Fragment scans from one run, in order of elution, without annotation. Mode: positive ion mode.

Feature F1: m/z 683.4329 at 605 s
311.290 34; 355.073 17; 495.253 21; 495.288 15; 496.265 17; 546.478 15; 559.394 19; 614.549 15; 615.492 14; 615.536 16; 681.428 25; 681.468 50; 681.557 314; 683.437 999

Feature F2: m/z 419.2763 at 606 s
127.030 31; 155.066 45; 171.049 43; 419.277 999

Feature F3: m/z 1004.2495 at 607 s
158.966 58; 167.054 57; 226.955 60; 301.066 55; 355.069 132; 356.070 118; 357.061 85; 358.071 59; 359.033 73; 371.096 84; 373.106 60; 430.093 68; 1001.733 62; 1004.249 999

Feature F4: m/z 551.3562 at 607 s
110.095 10; 155.054 10; 156.077 10; 168.054 12; 199.060 11; 199.083 14; 264.264 51; 265.276 32; 283.269 10; 298.349 19; 299.347 15; 465.226 22; 549.492 12; 551.354 999

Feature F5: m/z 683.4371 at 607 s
167.056 186; 225.045 153; 239.097 306; 240.089 69; 285.013 102; 299.064 159; 355.068 249; 359.029 562; 360.024 120; 418.992 93; 429.092 186; 430.091 92; 681.565 479; 683.436 999

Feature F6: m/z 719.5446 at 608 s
169.050 128; 435.279 57; 441.318 53; 463.252 53; 463.300 284; 464.297 113; 491.334 39; 551.505 126; 552.510 68; 573.467 86; 573.502 53; 591.496 38; 716.541 44; 719.541 999

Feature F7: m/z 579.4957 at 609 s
161.028 17; 249.079 17; 264.225 31; 264.267 227; 265.260 30; 282.271 36; 301.133 42; 315.175 20; 389.360 15; 532.538 19; 576.487 19; 579.497 999

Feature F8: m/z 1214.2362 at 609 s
167.056 22; 225.023 17; 225.046 22; 226.944 22; 239.095 38; 355.044 16; 1211.067 24; 1211.253 119; 1211.867 23; 1212.242 198; 1214.230 999

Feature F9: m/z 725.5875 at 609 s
167.055 367; 225.043 251; 239.093 258; 285.006 111; 299.057 267; 355.069 294; 359.026 999; 360.030 373; 361.028 130; 429.087 446; 430.090 160; 591.495 185; 685.434 291; 725.588 525

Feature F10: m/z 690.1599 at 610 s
167.054 30; 225.042 34; 239.096 34; 240.093 29; 241.093 29; 357.066 41; 358.062 30; 359.029 33; 360.025 43; 361.023 81; 362.026 41; 431.086 44; 432.088 41; 690.157 999

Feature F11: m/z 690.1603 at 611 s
167.057 42; 225.043 39; 239.095 54; 241.094 40; 356.070 28; 357.065 39; 359.030 51; 360.030 43; 361.024 102; 362.027 56; 363.028 27; 431.088 44; 432.085 42; 690.159 999

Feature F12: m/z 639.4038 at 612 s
109.098 16; 126.130 16; 216.097 19; 240.108 17; 264.260 36; 265.267 20; 282.278 20; 313.177 19; 553.297 21; 637.376 39; 637.537 494; 639.407 999

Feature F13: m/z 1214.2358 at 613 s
221.089 16; 239.094 41; 240.105 14; 416.057 15; 789.818 17; 1153.252 15; 1211.001 16; 1211.095 18; 1211.211 78; 1211.267 87; 1211.842 15; 1212.256 170; 1212.713 20; 1214.236 999

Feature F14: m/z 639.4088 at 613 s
135.120 18; 189.014 15; 250.222 17; 252.275 21; 262.224 17; 264.274 17; 265.279 15; 282.272 15; 339.279 17; 580.553 15; 637.393 37; 637.536 424; 639.406 999

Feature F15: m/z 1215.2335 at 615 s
299.063 30; 1211.258 43; 1212.258 121; 1212.944 34; 1213.230 891; 1215.232 999

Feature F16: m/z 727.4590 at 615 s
167.054 248; 225.039 245; 239.096 323; 285.013 157; 299.065 154; 355.073 220; 359.027 767; 360.031 268; 429.090 428; 588.534 154; 589.518 134; 685.438 260; 725.585 244; 727.463 999

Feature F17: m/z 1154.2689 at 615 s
167.061 62; 239.093 92; 247.118 28; 299.061 35; 325.112 27; 355.068 69; 357.038 38; 479.807 35; 699.045 32; 802.897 31; 1151.271 150; 1152.161 49; 1152.255 132; 1154.270 999

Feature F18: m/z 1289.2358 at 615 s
167.057 31; 239.094 28; 240.090 29; 541.127 58; 542.120 36; 1285.178 81; 1285.292 185; 1286.157 86; 1286.276 466; 1286.923 33; 1287.042 63; 1287.095 82; 1287.267 879; 1289.251 999

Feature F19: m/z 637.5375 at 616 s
98.087 8; 109.100 9; 158.965 13; 199.085 9; 215.078 10; 271.147 8; 292.225 8; 375.169 11; 569.449 13; 634.471 12; 635.375 9; 635.437 9; 635.470 14; 637.536 999

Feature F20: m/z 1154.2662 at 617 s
225.047 31; 239.094 187; 240.089 37; 248.194 24; 294.938 27; 359.026 29; 416.039 24; 549.031 26; 594.941 26; 1151.297 143; 1151.913 26; 1152.137 32; 1152.285 176; 1154.267 999

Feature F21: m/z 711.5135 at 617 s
102.053 41; 471.334 39; 537.499 44; 575.514 44; 643.435 85; 643.528 999; 644.529 348; 644.615 41; 645.511 70; 645.541 83; 708.530 43; 708.578 77; 709.552 54; 709.591 88

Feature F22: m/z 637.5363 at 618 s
155.078 13; 185.078 12; 225.051 12; 226.958 13; 229.094 12; 249.217 14; 264.266 14; 265.244 13; 569.443 21; 571.498 12; 634.451 23; 634.518 16; 635.505 22; 637.534 999

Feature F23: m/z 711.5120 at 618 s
199.102 47; 272.239 47; 471.329 49; 472.344 51; 588.486 47; 642.499 53; 643.525 999; 644.519 440; 645.451 49; 645.523 99; 708.528 58; 708.583 49; 708.606 67; 709.138 49

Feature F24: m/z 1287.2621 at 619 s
167.051 57; 225.039 72; 239.091 60; 240.097 54; 241.089 44; 299.064 49; 355.060 41; 356.069 42; 361.020 45; 804.960 50; 817.990 44; 1285.155 116; 1285.264 584; 1287.274 999

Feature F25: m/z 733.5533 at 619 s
477.324 209; 491.316 127; 565.511 113; 667.521 179; 668.535 145; 668.602 224; 729.552 140; 730.476 135; 730.567 172; 731.423 112; 731.486 107; 731.560 109; 731.620 134; 733.558 999

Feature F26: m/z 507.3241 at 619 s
135.004 16; 145.032 15; 155.069 22; 171.049 31; 176.066 18; 199.097 17; 215.086 14; 232.094 16; 243.126 18; 270.314 14; 381.192 30; 421.187 23; 505.324 22; 507.326 999

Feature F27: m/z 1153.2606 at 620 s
167.055 49; 216.921 26; 225.036 40; 226.947 42; 239.095 173; 240.093 35; 241.092 43; 299.057 30; 371.094 26; 552.993 24; 1150.979 29; 1151.155 52; 1151.285 228; 1153.262 999

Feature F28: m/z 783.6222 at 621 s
120.964 137; 145.999 39; 164.008 172; 415.214 47; 623.499 125; 624.506 54; 643.533 37; 644.494 47; 644.540 72; 645.481 448; 646.493 150; 743.464 155; 781.608 158; 783.623 999

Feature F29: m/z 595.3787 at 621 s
158.964 14; 171.068 10; 174.046 15; 245.100 14; 264.257 12; 287.132 10; 469.253 13; 509.227 15; 593.367 21; 593.508 314; 595.379 999

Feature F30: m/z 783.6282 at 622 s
120.965 308; 164.009 456; 487.218 90; 623.500 153; 624.503 207; 644.521 78; 645.400 105; 645.481 694; 646.497 202; 743.466 296; 744.466 66; 781.556 145; 781.615 551; 783.629 999

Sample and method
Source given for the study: animalia
MS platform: maXis
Preparation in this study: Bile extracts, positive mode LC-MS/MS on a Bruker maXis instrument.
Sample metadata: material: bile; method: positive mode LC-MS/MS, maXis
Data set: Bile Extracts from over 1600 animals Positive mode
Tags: Bile Acids, Animals, Bile Salts
Repository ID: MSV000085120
